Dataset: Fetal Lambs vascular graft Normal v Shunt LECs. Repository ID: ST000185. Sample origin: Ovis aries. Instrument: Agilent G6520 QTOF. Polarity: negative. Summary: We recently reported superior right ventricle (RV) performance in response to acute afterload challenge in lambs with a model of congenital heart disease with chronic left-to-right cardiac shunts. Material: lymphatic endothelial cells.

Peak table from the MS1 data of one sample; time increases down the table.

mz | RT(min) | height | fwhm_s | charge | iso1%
256.915 | 12.41 | 1.2e3 | 14 | - | -
136.872 | 12.43 | 2.0e3 | 263 | - | -
408.833 | 12.43 | 1.1e3 | 25 | - | -
202.986 | 12.46 | 1.3e3 | 19 | - | -
162.970 | 12.48 | 2.2e3 | 25 | - | -
352.860 | 12.49 | 9.3e2 | 7 | - | -
159.014 | 12.51 | 1.3e3 | 83 | - | -
398.806 | 12.51 | 1.1e3 | 6 | - | -
252.902 | 12.53 | 1.5e3 | 41 | - | -
246.979 | 12.53 | 1.0e3 | 11 | - | -
310.878 | 12.53 | 9.0e2 | 27 | - | -
173.030 | 12.54 | 8.8e2 | 13 | - | -
164.987 | 12.56 | 1.3e3 | 9 | - | -
182.961 | 12.56 | 9.8e2 | 7 | - | -
194.982 | 12.56 | 9.4e2 | 11 | - | -
766.012 | 12.59 | 1.1e3 | 57 | - | -
134.978 | 12.64 | 1.4e3 | 25 | - | -
350.863 | 12.64 | 9.2e2 | 9 | - | -
780.028 | 12.69 | 1.1e3 | 124 | - | -
164.985 | 12.73 | 1.3e3 | 15 | - | -
352.864 | 12.73 | 9.0e2 | 13 | - | -
256.236 | 12.74 | 1.3e3 | 70 | - | -
422.843 | 12.74 | 9.3e2 | 16 | - | -
262.932 | 12.76 | 1.2e3 | 25 | - | -
236.994 | 12.76 | 8.9e2 | 21 | - | -
256.904 | 12.78 | 9.1e2 | 11 | - | -
227.201 | 12.79 | 1.1e3 | 40 | - | -
262.928 | 12.83 | 1.2e3 | 19 | - | -
198.967 | 12.83 | 9.8e2 | 27 | - | -
170.832 | 12.84 | 1.2e3 | 135 | - | -
350.869 | 12.86 | 9.3e2 | 8 | - | -
908.052 | 12.88 | 1.3e3 | 64 | - | -
233.044 | 12.89 | 1.2e3 | 36 | - | -
203.021 | 12.91 | 8.8e2 | 20 | - | -
264.928 | 12.93 | 9.3e2 | 25 | - | -
202.984 | 12.96 | 9.2e2 | 12 | - | -
194.982 | 12.96 | 9.1e2 | 11 | - | -
414.811 | 12.99 | 1.0e3 | 26 | - | -
420.849 | 13.01 | 9.0e2 | 35 | - | -
164.983 | 13.03 | 1.4e3 | 20 | - | -
182.963 | 13.03 | 9.5e2 | 39 | - | -
311.169 | 13.04 | 9.9e2 | 19 | - | -
171.138 | 13.06 | 1.8e3 | 63 | - | -
256.902 | 13.06 | 1.2e3 | 14 | - | -
474.830 | 13.06 | 9.4e2 | 11 | - | -
135.971 | 13.08 | 8.8e2 | 31 | - | -
138.869 | 13.13 | 1.5e3 | 259 | - | -
134.977 | 13.13 | 9.8e2 | 22 | - | -
398.812 | 13.13 | 8.8e2 | 9 | - | -
162.965 | 13.18 | 1.1e3 | 10 | - | -
312.900 | 13.18 | 9.6e2 | 15 | - | -
262.931 | 13.19 | 1.1e3 | 8 | - | -
199.169 | 13.21 | 1.3e3 | 124 | - | -
204.913 | 13.24 | 1.7e3 | 82 | - | -
202.986 | 13.24 | 1.1e3 | 6 | - | -
232.925 | 13.26 | 1.2e3 | 42 | - | -
424.841 | 13.26 | 1.1e3 | 42 | - | -
176.045 | 13.26 | 1.1e3 | 56 | - | -
410.830 | 13.29 | 1.4e3 | 16 | - | -
136.936 | 13.29 | 1.2e3 | 63 | - | -
264.925 | 13.29 | 1.0e3 | 14 | - | -
233.043 | 13.31 | 1.2e3 | 18 | - | -
394.843 | 13.33 | 1.2e3 | 27 | - | -
310.881 | 13.33 | 8.8e2 | 20 | - | -
172.830 | 13.34 | 1.2e3 | 70 | - | -
400.855 | 13.34 | 1.0e3 | 4 | - | -
227.201 | 13.34 | 1.0e3 | 24 | - | -
162.974 | 13.34 | 9.7e2 | 13 | - | -
178.864 | 13.34 | 9.7e2 | 42 | - | -
149.002 | 13.34 | 8.8e2 | 8 | - | -
179.010 | 13.36 | 2.1e3 | 70 | - | -
706.995 | 13.38 | 1.7e3 | 73 | - | -
252.902 | 13.38 | 1.6e3 | 43 | - | -
908.055 | 13.38 | 1.5e3 | 24 | - | -
691.974 | 13.38 | 1.3e3 | 44 | - | -
780.024 | 13.38 | 1.3e3 | 38 | 1 | 26
256.898 | 13.38 | 1.3e3 | 22 | - | -
138.941 | 13.38 | 1.2e3 | 13 | - | -
244.965 | 13.39 | 2.0e3 | 81 | - | -
282.252 | 13.39 | 1.7e3 | 77 | - | -
146.045 | 13.39 | 1.6e3 | 10 | - | -
305.219 | 13.39 | 9.7e2 | 29 | - | -
262.929 | 13.39 | 9.6e2 | 10 | - | -
134.875 | 13.41 | 1.7e3 | 246 | - | -
168.835 | 13.41 | 1.2e3 | 36 | - | -
881.024 | 13.44 | 2.1e3 | 185 | - | -
410.830 | 13.46 | 1.3e3 | 5 | - | -
164.994 | 13.46 | 1.0e3 | 11 | - | -
396.835 | 13.46 | 1.0e3 | 14 | - | -
265.149 | 13.46 | 9.0e2 | 14 | - | -
746.059 | 13.48 | 2.1e3 | 11 | - | -
750.027 | 13.48 | 1.3e3 | 11 | 1 | 36
708.064 | 13.49 | 9.4e2 | 21 | - | -
882.997 | 13.49 | 9.3e2 | 61 | - | -
1040.037 | 13.51 | 2.0e3 | 48 | 1 | 32
722.037 | 13.51 | 1.5e3 | 12 | - | -
448.002 | 13.51 | 1.5e3 | 9 | - | -
644.036 | 13.51 | 1.1e3 | 10 | - | -
134.048 | 13.51 | 1.0e3 | 12 | - | -
396.218 | 13.51 | 9.5e2 | 26 | - | -
722.041 | 13.53 | 1.4e3 | 10 | - | -
424.837 | 13.53 | 1.4e3 | 13 | - | -
180.861 | 13.53 | 1.2e3 | 117 | - | -
643.056 | 13.53 | 9.7e2 | 11 | - | -
855.044 | 13.53 | 9.2e2 | 8 | - | -
265.145 | 13.53 | 9.0e2 | 7 | - | -
904.580 | 13.54 | 2.2e3 | 8 | 1 | 32
665.104 | 13.54 | 2.1e3 | 9 | - | -
1147.055 | 13.54 | 1.6e3 | 10 | - | -
254.901 | 13.54 | 1.5e3 | 43 | - | -
702.080 | 13.54 | 1.3e3 | 8 | 1 | 55
422.841 | 13.54 | 1.2e3 | 44 | - | -
933.633 | 13.54 | 9.6e2 | 5 | - | -
725.078 | 13.56 | 2.2e3 | 11 | 1 | 35
1015.638 | 13.56 | 2.2e3 | 9 | 2 | 107
543.056 | 13.56 | 2.1e3 | 15 | - | -
780.031 | 13.56 | 1.2e3 | 9 | - | -
402.788 | 13.56 | 9.9e2 | 6 | - | -
172.832 | 13.56 | 9.6e2 | 10 | - | -
943.620 | 13.56 | 9.3e2 | 6 | 2 | 105
965.607 | 13.56 | 9.0e2 | 8 | - | -
933.134 | 13.58 | 2.0e3 | 5 | - | -
546.059 | 13.58 | 1.7e3 | 11 | 1 | 36
264.930 | 13.58 | 1.2e3 | 18 | - | -
346.054 | 13.59 | 1.8e3 | 17 | - | -
412.820 | 13.59 | 1.6e3 | 24 | - | -
905.076 | 13.59 | 1.5e3 | 9 | - | -
236.997 | 13.59 | 1.2e3 | 29 | - | -
1176.233 | 13.59 | 1.1e3 | 27 | - | -
192.881 | 13.59 | 9.7e2 | 9 | - | -
601.078 | 13.59 | 9.4e2 | 6 | 2 | 41
995.654 | 13.61 | 1.0e3 | 7 | 2 | 94
158.929 | 13.61 | 9.0e2 | 14 | - | -
746.048 | 13.68 | 1.7e3 | 13 | 1 | 39
722.033 | 13.74 | 1.2e3 | 10 | - | -
746.057 | 13.76 | 1.5e3 | 5 | - | -
204.913 | 13.76 | 8.8e2 | 7 | - | -
141.016 | 13.78 | 2.3e3 | 44 | - | -
605.997 | 13.78 | 2.0e3 | 65 | - | -
282.252 | 13.78 | 1.5e3 | 7 | - | -
1031.975 | 13.78 | 1.3e3 | 5 | 1 | 38
766.021 | 13.78 | 9.8e2 | 34 | - | -
400.793 | 13.78 | 9.1e2 | 12 | - | -
691.974 | 13.79 | 1.2e3 | 9 | - | -
256.897 | 13.81 | 1.3e3 | 15 | - | -
433.292 | 13.81 | 1.1e3 | 10 | - | -
414.811 | 13.83 | 1.0e3 | 20 | - | -
228.935 | 13.83 | 1.0e3 | 13 | - | -
882.998 | 13.84 | 1.1e3 | 131 | - | -
179.013 | 13.88 | 1.7e3 | 9 | - | -
138.869 | 13.89 | 1.1e3 | 30 | - | -
284.267 | 13.91 | 9.3e2 | 31 | - | -
262.930 | 13.91 | 9.0e2 | 22 | - | -
707.018 | 13.93 | 1.5e3 | 15 | - | -
410.830 | 13.93 | 1.1e3 | 13 | - | -
115.079 | 13.93 | 1.1e3 | 6 | - | -
227.199 | 13.93 | 1.0e3 | 9 | - | -
134.971 | 13.94 | 9.1e2 | 6 | - | -
173.956 | 13.94 | 9.1e2 | 20 | - | -
1031.980 | 13.98 | 1.4e3 | 112 | - | -
252.902 | 13.98 | 1.3e3 | 31 | - | -
204.913 | 13.98 | 1.0e3 | 20 | - | -
199.169 | 13.99 | 1.3e3 | 20 | - | -
908.050 | 13.99 | 1.2e3 | 30 | 1 | 31
1015.989 | 13.99 | 1.1e3 | 25 | - | -
400.799 | 13.99 | 8.7e2 | 22 | - | -
256.901 | 14.03 | 1.1e3 | 8 | - | -
978.975 | 14.03 | 9.0e2 | 80 | - | -
136.872 | 14.04 | 1.8e3 | 59 | - | -
176.983 | 14.04 | 1.3e3 | 11 | - | -
233.046 | 14.04 | 1.2e3 | 27 | - | -
173.024 | 14.04 | 1.1e3 | 23 | - | -
412.826 | 14.04 | 9.1e2 | 18 | - | -
807.990 | 14.06 | 1.2e3 | 62 | - | -
180.863 | 14.06 | 9.1e2 | 50 | - | -
414.817 | 14.06 | 9.1e2 | 11 | - | -
120.038 | 14.08 | 2.4e3 | 25 | - | -
179.010 | 14.08 | 2.0e3 | 10 | - | -
264.926 | 14.13 | 1.1e3 | 38 | - | -
235.183 | 14.13 | 9.0e2 | 18 | - | -
174.955 | 14.14 | 9.2e2 | 16 | - | -
1015.989 | 14.19 | 9.3e2 | 58 | 1 | 34
227.202 | 14.23 | 1.2e3 | 33 | - | -
422.842 | 14.23 | 1.1e3 | 68 | - | -
199.171 | 14.23 | 9.7e2 | 17 | - | -
232.926 | 14.24 | 2.2e3 | 14 | - | -
280.235 | 14.24 | 1.1e3 | 30 | - | -
580.256 | 14.24 | 9.4e2 | 46 | - | -
684.083 | 14.28 | 8.8e2 | 10 | - | -
168.834 | 14.29 | 8.8e2 | 16 | - | -
116.958 | 14.31 | 1.6e3 | 46 | - | -
134.875 | 14.31 | 1.5e3 | 27 | - | -
194.937 | 14.31 | 9.0e2 | 13 | - | -
178.977 | 14.33 | 2.1e3 | 43 | - | -
159.014 | 14.33 | 1.6e3 | 52 | - | -
433.293 | 14.33 | 1.3e3 | 28 | 1 | 34
265.148 | 14.33 | 1.2e3 | 52 | - | -
176.980 | 14.34 | 1.1e3 | 17 | - | -
691.977 | 14.38 | 1.1e3 | 29 | - | -
173.958 | 14.39 | 1.2e3 | 9 | - | -
252.904 | 14.43 | 1.6e3 | 13 | - | -
134.970 | 14.43 | 1.0e3 | 13 | - | -
706.995 | 14.44 | 1.6e3 | 108 | - | -
172.830 | 14.44 | 1.1e3 | 96 | - | -
284.268 | 14.44 | 9.7e2 | 11 | - | -
138.939 | 14.46 | 1.1e3 | 22 | - | -
171.137 | 14.49 | 1.6e3 | 48 | - | -
433.290 | 14.51 | 1.1e3 | 7 | - | -
138.941 | 14.53 | 1.1e3 | 75 | - | -
426.834 | 14.53 | 1.0e3 | 54 | - | -
410.837 | 14.53 | 9.6e2 | 25 | - | -
252.902 | 14.54 | 1.1e3 | 8 | - | -
292.890 | 14.54 | 9.7e2 | 16 | - | -
256.897 | 14.56 | 1.2e3 | 19 | - | -
433.296 | 14.58 | 1.4e3 | 25 | - | -
155.946 | 14.58 | 1.0e3 | 54 | - | -
236.996 | 14.61 | 1.1e3 | 52 | - | -
414.812 | 14.63 | 9.1e2 | 5 | - | -
204.911 | 14.64 | 8.8e2 | 30 | - | -
138.870 | 14.66 | 1.2e3 | 49 | - | -
420.844 | 14.66 | 9.6e2 | 12 | - | -
176.978 | 14.68 | 1.5e3 | 8 | - | -
173.025 | 14.68 | 1.3e3 | 36 | - | -
284.268 | 14.68 | 9.7e2 | 36 | - | -
252.904 | 14.69 | 1.5e3 | 7 | - | -
233.041 | 14.69 | 1.1e3 | 8 | - | -
159.014 | 14.71 | 1.5e3 | 17 | - | -
194.903 | 14.73 | 1.2e3 | 12 | - | -
412.820 | 14.74 | 1.4e3 | 6 | - | -
691.974 | 14.74 | 1.2e3 | 74 | - | -
168.835 | 14.74 | 9.3e2 | 19 | - | -
178.864 | 14.74 | 9.3e2 | 37 | - | -
176.042 | 14.78 | 1.0e3 | 10 | - | -
424.833 | 14.79 | 1.1e3 | 7 | - | -
414.814 | 14.86 | 9.8e2 | 15 | - | -
116.954 | 14.88 | 2.0e3 | 61 | - | -
188.942 | 14.88 | 1.3e3 | 6 | - | -
156.944 | 14.88 | 1.1e3 | 25 | - | -
236.993 | 14.91 | 1.2e3 | 8 | - | -
199.169 | 14.93 | 1.3e3 | 52 | - | -
134.966 | 14.94 | 1.2e3 | 8 | - | -
199.172 | 14.94 | 1.0e3 | 19 | - | -
174.956 | 14.94 | 9.8e2 | 37 | - | -
412.830 | 14.94 | 9.6e2 | 16 | - | -
178.975 | 14.96 | 1.4e3 | 23 | - | -
410.835 | 14.96 | 9.8e2 | 25 | - | -
408.850 | 14.96 | 9.2e2 | 51 | - | -
159.013 | 15.06 | 1.5e3 | 25 | - | -
252.903 | 15.06 | 1.5e3 | 55 | - | -
807.996 | 15.06 | 1.0e3 | 22 | - | -
422.840 | 15.06 | 9.4e2 | 9 | - | -
424.838 | 15.08 | 1.1e3 | 99 | - | -
256.239 | 15.08 | 9.6e2 | 10 | - | -
165.013 | 15.09 | 1.2e3 | 16 | - | -
325.183 | 15.13 | 1.0e3 | 20 | - | -
306.076 | 15.14 | 1.0e3 | 22 | - | -
265.147 | 15.16 | 1.5e3 | 62 | - | -
414.811 | 15.16 | 1.2e3 | 17 | - | -
227.201 | 15.16 | 1.1e3 | 54 | - | -
174.958 | 15.18 | 8.9e2 | 7 | - | -
170.833 | 15.19 | 1.5e3 | 136 | - | -
179.013 | 15.21 | 2.3e3 | 30 | - | -
422.844 | 15.21 | 1.0e3 | 13 | - | -
155.948 | 15.23 | 1.1e3 | 10 | - | -
426.838 | 15.23 | 9.1e2 | 33 | - | -
141.016 | 15.24 | 1.8e3 | 97 | - | -
173.957 | 15.24 | 1.2e3 | 94 | - | -
201.112 | 15.24 | 1.0e3 | 5 | - | -
173.024 | 15.26 | 1.2e3 | 20 | - | -
176.982 | 15.26 | 1.2e3 | 7 | - | -
396.216 | 15.26 | 8.9e2 | 33 | - | -
171.138 | 15.28 | 1.6e3 | 83 | - | -
412.827 | 15.31 | 1.1e3 | 16 | - | -
956.974 | 15.34 | 1.5e3 | 146 | - | -
256.236 | 15.38 | 1.4e3 | 63 | - | -
262.929 | 15.39 | 9.6e2 | 41 | - | -
426.832 | 15.39 | 9.4e2 | 51 | - | -
996.008 | 15.41 | 2.3e3 | 72 | - | -
410.846 | 15.41 | 1.1e3 | 23 | - | -
168.836 | 15.41 | 9.6e2 | 122 | - | -
178.975 | 15.43 | 1.2e3 | 19 | - | -
156.947 | 15.43 | 1.1e3 | 51 | - | -
309.099 | 15.44 | 1.3e3 | 13 | - | -
305.220 | 15.44 | 9.4e2 | 7 | - | -
292.890 | 15.46 | 1.8e3 | 47 | - | -
414.810 | 15.46 | 1.1e3 | 8 | - | -
311.171 | 15.46 | 9.7e2 | 36 | - | -
309.101 | 15.48 | 1.3e3 | 9 | - | -
176.980 | 15.49 | 1.1e3 | 12 | - | -
424.842 | 15.49 | 9.7e2 | 11 | - | -
199.168 | 15.51 | 9.3e2 | 10 | - | -
244.966 | 15.53 | 2.1e3 | 74 | - | -
155.947 | 15.53 | 9.4e2 | 26 | - | -
416.804 | 15.53 | 9.3e2 | 10 | - | -
174.957 | 15.54 | 1.1e3 | 15 | - | -
272.882 | 15.54 | 1.1e3 | 10 | - | -
258.919 | 15.56 | 1.1e3 | 37 | - | -
807.986 | 15.58 | 1.1e3 | 51 | - | -
176.046 | 15.58 | 9.5e2 | 9 | - | -
178.867 | 15.58 | 9.5e2 | 19 | - | -
433.294 | 15.59 | 1.4e3 | 57 | - | -
134.970 | 15.59 | 9.9e2 | 31 | - | -
399.101 | 15.61 | 9.3e2 | 8 | - | -
233.044 | 15.66 | 1.0e3 | 16 | - | -
205.038 | 15.68 | 1.0e3 | 7 | - | -
272.882 | 15.68 | 8.9e2 | 8 | - | -
410.844 | 15.69 | 9.4e2 | 22 | - | -
422.849 | 15.69 | 8.8e2 | 11 | - | -
282.251 | 15.71 | 1.6e3 | 132 | - | -
265.149 | 15.71 | 9.0e2 | 7 | - | -
187.097 | 15.73 | 2.4e3 | 9 | - | -
111.008 | 15.73 | 1.9e3 | 7 | - | -
173.078 | 15.73 | 1.3e3 | 6 | - | -
201.112 | 15.73 | 1.0e3 | 19 | - | -
1031.985 | 15.74 | 1.2e3 | 9 | - | -
130.992 | 15.76 | 1.0e3 | 7 | - | -
179.009 | 15.78 | 2.3e3 | 10 | - | -
252.901 | 15.78 | 1.3e3 | 12 | - | -
177.039 | 15.78 | 1.1e3 | 11 | - | -
116.959 | 15.79 | 1.5e3 | 16 | - | -
179.005 | 15.83 | 2.2e3 | 8 | - | -
99.009 | 15.83 | 1.3e3 | 16 | - | -
279.011 | 15.84 | 9.2e2 | 8 | - | -
257.029 | 15.86 | 1.4e3 | 9 | - | -
244.965 | 15.88 | 2.2e3 | 26 | - | -
1040.037 | 15.88 | 2.2e3 | 273 | - | -
412.831 | 15.88 | 1.2e3 | 13 | - | -
416.807 | 15.88 | 1.1e3 | 23 | - | -
414.813 | 15.88 | 9.1e2 | 14 | - | -
116.072 | 15.88 | 8.8e2 | 46 | - | -
117.117 | 15.89 | 1.4e3 | 17 | - | -
256.898 | 15.89 | 1.3e3 | 89 | - | -
691.974 | 15.89 | 1.1e3 | 135 | - | -
663.085 | 15.89 | 1.0e3 | 4 | - | -
572.079 | 15.91 | 2.4e3 | 18 | - | -
172.831 | 15.91 | 1.1e3 | 17 | - | -
284.267 | 15.91 | 1.1e3 | 56 | - | -
156.996 | 15.93 | 9.8e2 | 14 | - | -
295.005 | 15.96 | 1.4e3 | 7 | - | -
176.979 | 15.98 | 1.7e3 | 18 | - | -
156.998 | 15.98 | 1.2e3 | 12 | - | -
170.968 | 15.98 | 1.0e3 | 5 | - | -
1015.989 | 15.98 | 9.6e2 | 87 | - | -
72.994 | 15.99 | 1.2e3 | 12 | - | -
174.971 | 16.01 | 1.9e3 | 10 | - | -
223.040 | 16.01 | 1.8e3 | 11 | - | -
252.905 | 16.01 | 1.2e3 | 19 | - | -
807.987 | 16.01 | 1.2e3 | 20 | - | -
194.878 | 16.01 | 1.2e3 | 22 | - | -
235.997 | 16.03 | 1.3e3 | 18 | - | -
313.969 | 16.03 | 8.9e2 | 6 | - | -
585.074 | 16.04 | 2.1e3 | 7 | - | -
267.034 | 16.04 | 1.8e3 | 14 | - | -
680.112 | 16.04 | 1.2e3 | 14 | - | -
718.117 | 16.04 | 9.7e2 | 7 | - | -
407.006 | 16.06 | 1.3e3 | 12 | - | -
424.837 | 16.06 | 1.0e3 | 29 | - | -
794.061 | 16.06 | 9.7e2 | 6 | - | -
422.846 | 16.06 | 9.2e2 | 12 | - | -
311.006 | 16.08 | 2.3e3 | 4 | - | -
448.994 | 16.08 | 1.8e3 | 9 | - | -
305.028 | 16.08 | 1.6e3 | 4 | - | -
370.022 | 16.08 | 1.4e3 | 8 | - | -
116.074 | 16.08 | 9.6e2 | 8 | - | -
390.990 | 16.09 | 1.5e3 | 8 | - | -
664.114 | 16.09 | 1.3e3 | 11 | - | -
159.015 | 16.09 | 1.0e3 | 21 | - | -
706.992 | 16.11 | 1.5e3 | 34 | - | -
828.108 | 16.11 | 1.2e3 | 14 | - | -
182.996 | 16.11 | 1.2e3 | 9 | - | -
313.008 | 16.11 | 1.2e3 | 14 | - | -
1058.131 | 16.11 | 1.1e3 | 7 | 1 | 51
445.015 | 16.13 | 2.4e3 | 12 | - | -
653.023 | 16.13 | 2.0e3 | 10 | - | -
232.983 | 16.13 | 1.5e3 | 11 | - | -
306.988 | 16.13 | 1.4e3 | 16 | - | -
822.104 | 16.13 | 1.4e3 | 18 | 1 | 42
313.014 | 16.13 | 1.3e3 | 8 | - | -
163.023 | 16.13 | 1.2e3 | 31 | - | -
182.999 | 16.13 | 1.0e3 | 6 | - | -
617.002 | 16.13 | 9.1e2 | 5 | - | -
678.092 | 16.14 | 2.4e3 | 10 | 1 | 28
482.976 | 16.14 | 2.1e3 | 5 | - | -
270.964 | 16.14 | 1.6e3 | 9 | - | -
1000.117 | 16.14 | 1.5e3 | 10 | 1 | 40
500.951 | 16.14 | 1.3e3 | 7 | - | -
306.993 | 16.14 | 1.2e3 | 15 | - | -
409.012 | 16.16 | 1.1e3 | 4 | - | -
537.013 | 16.18 | 1.9e3 | 8 | - | -
208.016 | 16.18 | 1.7e3 | 20 | - | -
384.976 | 16.18 | 1.6e3 | 7 | - | -
345.019 | 16.18 | 1.4e3 | 13 | - | -
529.053 | 16.18 | 1.3e3 | 16 | - | -
256.091 | 16.18 | 1.2e3 | 4 | - | -
442.971 | 16.18 | 1.0e3 | 12 | - | -
366.969 | 16.19 | 1.7e3 | 8 | - | -
103.004 | 16.19 | 1.7e3 | 25 | - | -
193.988 | 16.19 | 9.9e2 | 5 | - | -
436.860 | 16.19 | 9.0e2 | 66 | - | -
282.249 | 16.21 | 1.1e3 | 9 | - | -
